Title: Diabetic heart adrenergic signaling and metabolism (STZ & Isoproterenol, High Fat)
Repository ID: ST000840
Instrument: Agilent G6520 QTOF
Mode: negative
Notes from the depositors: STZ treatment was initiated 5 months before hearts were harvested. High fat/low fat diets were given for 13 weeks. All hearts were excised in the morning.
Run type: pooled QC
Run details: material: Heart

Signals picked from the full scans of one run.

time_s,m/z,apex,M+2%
117,513.303,1.3e3,-
117,495.300,1.1e3,-
117,563.284,1.1e3,-
117,635.266,1.1e3,-
117,564.514,1.1e3,-
117,146.074,9.8e2,-
117,614.275,8.8e2,-
118,566.301,4.6e3,-
118,541.341,3.0e3,-
118,152.987,2.1e3,-
118,553.184,1.5e3,-
118,560.308,1.5e3,-
118,479.279,1.3e3,-
118,60.989,1.3e3,-
118,700.497,1.3e3,-
118,536.241,1.2e3,-
118,621.296,1.2e3,-
118,511.302,1.1e3,-
118,170.020,9.9e2,-
118,562.277,9.3e2,-
118,616.536,8.8e2,-
119,599.295,3.8e3,-
119,326.291,2.1e3,-
119,298.259,2.0e3,-
119,574.293,1.9e3,-
119,213.115,1.8e3,-
119,824.512,1.8e3,-
119,460.237,1.6e3,-
119,453.280,1.4e3,-
119,468.229,1.2e3,-
119,515.320,1.0e3,-
119,654.290,1.0e3,-
119,767.756,9.0e2,-
119,564.298,8.8e2,-
120,532.280,4.7e3,-
120,727.967,4.2e3,-
120,242.165,3.4e3,-
120,315.080,3.0e3,-
120,157.114,2.6e3,-
120,539.330,2.3e3,-
